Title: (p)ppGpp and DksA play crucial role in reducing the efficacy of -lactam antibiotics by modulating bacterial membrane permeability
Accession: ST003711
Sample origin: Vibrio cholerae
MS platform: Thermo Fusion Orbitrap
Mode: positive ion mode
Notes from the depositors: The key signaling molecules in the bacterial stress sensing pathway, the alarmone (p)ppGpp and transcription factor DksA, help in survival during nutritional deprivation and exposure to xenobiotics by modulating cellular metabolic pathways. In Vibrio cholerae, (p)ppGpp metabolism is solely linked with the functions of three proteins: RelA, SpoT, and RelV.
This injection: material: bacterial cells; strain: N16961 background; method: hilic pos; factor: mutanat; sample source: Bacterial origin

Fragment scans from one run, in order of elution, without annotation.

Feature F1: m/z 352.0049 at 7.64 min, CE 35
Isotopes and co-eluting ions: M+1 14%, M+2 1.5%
104.9930 999, 105.9962 241, 186.9962 457,
187.9995 298, 268.9994 45, 270.0030 76

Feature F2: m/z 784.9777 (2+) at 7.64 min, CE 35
104.9928 70, 128.9543 999, 186.9961 78,
268.9995 73, 292.9610 912, 316.9223 52,
374.9643 245, 398.9257 28, 456.9677 301,
538.9713 385, 620.9747 163, 702.9779 23

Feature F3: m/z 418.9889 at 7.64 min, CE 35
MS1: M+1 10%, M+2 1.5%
90.9771 85, 104.9929 999, 149.0239 30,
172.9804 119, 186.9961 565, 254.9837 122,
268.9994 135

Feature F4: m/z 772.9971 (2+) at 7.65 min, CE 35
104.9928 680, 128.9541 636, 144.9281 23,
186.9960 819, 187.9995 21, 234.9187 63,
268.9995 999, 270.0028 54, 292.9608 803,
293.9640 37, 316.9221 228, 351.0028 58,
374.9642 236, 398.9254 84, 433.0064 246,
456.9674 209, 480.9302 44, 515.0101 42,
538.9713 168, 548.9166 30, 562.9328 26,
620.9738 113, 630.9211 27, 702.9781 67,
784.9820 44

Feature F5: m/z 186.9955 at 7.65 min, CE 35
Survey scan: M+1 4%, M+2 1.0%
104.9929 999

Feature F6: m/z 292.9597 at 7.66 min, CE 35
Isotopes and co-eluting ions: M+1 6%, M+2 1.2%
62.9821 28, 128.9542 999

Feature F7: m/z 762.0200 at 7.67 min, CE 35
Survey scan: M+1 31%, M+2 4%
55.0716 32, 62.9742 31, 104.9928 883,
105.9246 32, 105.9962 97, 116.0615 37,
128.9540 415, 144.9280 50, 186.9962 856,
187.9993 254, 268.9995 999, 270.0029 465,
270.1368 34, 292.9611 61, 316.9229 51,
351.0027 73, 351.9585 35, 433.0062 447,
434.0096 421, 515.0093 135, 516.0134 146

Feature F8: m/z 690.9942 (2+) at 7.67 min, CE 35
52.8785 57, 55.9313 53, 59.3021 66,
59.8598 60, 63.4319 74, 68.0846 61,
77.7264 65, 85.8904 67, 104.9926 180,
113.4486 63, 124.8920 72, 128.9540 999,
144.9279 242, 157.3544 62, 168.8529 65,
186.9959 195, 234.9184 405, 268.9993 174,
292.9605 272, 316.9225 858, 334.3870 56,
340.8830 182, 380.8767 235, 398.9251 251,
406.9128 67, 423.4808 67, 446.8488 439,
462.8799 135, 466.9122 96, 480.9278 167,
548.9185 139, 562.9333 107, 602.8717 61

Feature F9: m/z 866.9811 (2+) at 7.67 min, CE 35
128.9541 950, 144.9280 21, 292.9607 999,
316.9223 28, 374.9643 274, 456.9676 269,
538.9711 368, 620.9745 354, 702.9765 107

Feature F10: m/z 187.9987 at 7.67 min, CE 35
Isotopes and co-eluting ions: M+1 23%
64.0142 21, 104.9928 999, 105.9962 841,
149.9928 21

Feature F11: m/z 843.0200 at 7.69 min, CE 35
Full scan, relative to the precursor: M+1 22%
56.9101 541, 128.9539 999, 144.9277 782,
516.2195 649, 544.3076 507, 773.3781 616

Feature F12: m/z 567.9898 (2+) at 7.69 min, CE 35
50.0706 528, 52.5645 592, 54.2513 572,
57.1673 597, 58.2581 633, 62.8339 620,
67.4033 517, 91.6631 534, 94.9833 514,
98.2360 463, 104.9872 512, 114.3690 500,
117.9073 489, 124.0382 563, 128.9537 744,
138.8779 539, 141.2524 484, 155.9544 593,
160.3163 502, 167.5448 527, 175.9373 572,
179.4672 716, 202.2809 519, 214.0575 574,
295.8878 629, 296.8956 538, 340.8833 999,
617.2108 717, 630.5542 624, 637.4559 639,
807.1482 717, 992.1093 627

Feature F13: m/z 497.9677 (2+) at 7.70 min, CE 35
67.9329 201, 71.2794 200, 77.9370 195,
88.9862 205, 90.9989 200, 110.8161 210,
117.7418 197, 128.9538 999, 134.6103 222,
136.2329 199, 196.7655 199, 239.8615 198,
240.5893 194, 250.9499 365, 353.6320 221,
637.6864 180, 762.8342 258, 858.8885 226

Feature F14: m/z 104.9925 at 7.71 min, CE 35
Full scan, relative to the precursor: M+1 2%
66.8927 692, 77.0720 596, 87.9713 624,
96.0796 621, 104.9929 999

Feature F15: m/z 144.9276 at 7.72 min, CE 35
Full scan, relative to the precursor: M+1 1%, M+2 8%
50.1137 100, 51.7010 84, 58.8432 90,
61.6294 89, 62.2604 92, 62.9822 572,
63.4860 86, 65.8218 92, 66.0997 82,
76.2453 100, 81.3125 98, 82.4392 90,
85.8570 112, 115.2803 96, 144.9280 999

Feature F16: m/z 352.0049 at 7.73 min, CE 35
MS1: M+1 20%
74.0187 125, 104.9928 999, 128.9538 240,
157.8851 140, 174.2262 134, 186.9960 395,
187.9995 252, 205.1368 144, 278.2289 143

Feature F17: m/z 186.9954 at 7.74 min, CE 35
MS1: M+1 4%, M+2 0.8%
104.9929 999, 128.9541 33

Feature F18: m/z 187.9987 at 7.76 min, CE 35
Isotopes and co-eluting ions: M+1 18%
78.9963 121, 104.9929 999, 105.9451 118,
105.9960 542, 113.9454 115, 138.8333 126,
148.1160 143, 171.7944 132

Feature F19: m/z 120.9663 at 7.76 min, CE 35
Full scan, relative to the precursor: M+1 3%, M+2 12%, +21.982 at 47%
57.0301 370, 62.9820 999, 65.0432 333

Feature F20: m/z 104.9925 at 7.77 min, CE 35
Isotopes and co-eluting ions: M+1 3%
52.9923 999, 55.4387 979, 63.4211 939

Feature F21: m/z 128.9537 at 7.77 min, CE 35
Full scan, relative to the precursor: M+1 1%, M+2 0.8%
56.9716 24, 61.9743 142, 62.9821 686,
128.9540 999

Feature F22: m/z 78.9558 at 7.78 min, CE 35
54.1294 539, 57.8787 453, 57.8983 513,
63.9980 999, 77.3010 485

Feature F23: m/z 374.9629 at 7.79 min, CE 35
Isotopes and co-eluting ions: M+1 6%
61.0214 70, 62.9488 62, 87.0690 62,
102.0375 68, 128.9541 999, 144.9280 511,
149.9756 69, 149.9922 77, 150.0010 77,
182.0676 77, 250.8924 253, 281.0597 66

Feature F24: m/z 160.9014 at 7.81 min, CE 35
55.4754 320, 59.6108 301, 62.4697 367,
66.7920 341, 68.2747 310, 68.6783 376,
70.1190 401, 79.3575 315, 80.9344 400,
91.7648 326, 156.3924 314, 160.9019 999

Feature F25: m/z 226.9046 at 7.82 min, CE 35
62.9821 999, 70.9004 24, 84.0812 33,
128.9541 237, 136.9326 26, 144.9280 223,
165.9903 25, 222.1759 26

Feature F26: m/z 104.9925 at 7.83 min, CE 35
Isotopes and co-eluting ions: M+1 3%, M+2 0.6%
52.4527 926, 52.5087 999, 59.2442 908,
61.8809 854, 72.3615 884, 79.2270 914,
82.2243 811

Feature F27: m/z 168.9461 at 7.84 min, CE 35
62.9820 161, 76.8914 52, 96.0448 67,
128.9541 999

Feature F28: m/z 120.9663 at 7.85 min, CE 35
53.2798 835, 57.2344 914, 77.5701 875,
89.4528 999, 106.5600 909, 113.0700 945

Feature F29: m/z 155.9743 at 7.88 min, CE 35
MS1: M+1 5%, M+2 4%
58.1496 359, 65.4632 332, 83.0607 399,
98.7272 363, 105.8200 359, 110.0717 999,
114.0917 643, 134.7951 346, 148.3117 362

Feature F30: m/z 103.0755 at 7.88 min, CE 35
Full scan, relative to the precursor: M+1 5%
86.0967 999

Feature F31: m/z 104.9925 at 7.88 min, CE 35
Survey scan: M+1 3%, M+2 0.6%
51.7871 707, 52.4135 861, 60.1062 701,
61.4546 805, 70.1057 688, 78.4936 999,
81.0184 725

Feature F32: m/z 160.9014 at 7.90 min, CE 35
51.3981 357, 59.6286 409, 72.0810 451,
73.6791 382, 91.5688 412, 119.6419 386,
137.0419 455, 160.9021 999

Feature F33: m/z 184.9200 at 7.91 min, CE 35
72.0357 96, 78.0526 91, 128.9543 174,
144.9280 999, 163.1815 119, 171.1390 96

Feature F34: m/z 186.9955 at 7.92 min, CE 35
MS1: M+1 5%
54.5311 26, 54.8182 23, 59.5458 24,
71.1484 27, 73.4270 23, 102.2343 24,
104.9928 999, 128.9541 121, 173.5471 107

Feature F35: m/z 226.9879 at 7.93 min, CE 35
57.0703 76, 62.9821 999, 73.9107 105,
91.0360 71, 107.9494 79, 128.9541 368,
131.9525 92, 144.9279 299, 182.1001 82,
218.1357 86

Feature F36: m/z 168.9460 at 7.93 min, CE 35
54.0451 100, 57.0034 99, 70.0647 92,
96.0447 112, 128.9541 999

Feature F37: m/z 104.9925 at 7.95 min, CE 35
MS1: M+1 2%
57.8331 749, 69.3313 898, 70.9605 999,
81.2050 807, 84.4454 842

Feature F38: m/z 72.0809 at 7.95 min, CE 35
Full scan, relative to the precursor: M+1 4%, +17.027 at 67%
52.6894 41, 72.0812 999

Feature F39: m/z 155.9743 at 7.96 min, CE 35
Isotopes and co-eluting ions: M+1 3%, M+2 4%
53.6120 306, 54.4114 312, 57.5046 319,
64.1977 281, 67.6048 279, 74.1437 317,
74.3811 316, 74.4867 296, 76.3931 267,
77.6378 311, 98.3253 304, 110.0714 999,
111.7111 286, 114.0919 673, 116.8874 297

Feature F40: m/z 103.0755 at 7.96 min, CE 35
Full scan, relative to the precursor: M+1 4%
51.0030 171, 56.6313 190, 62.5412 169,
72.2848 179, 78.2732 191, 86.0969 999
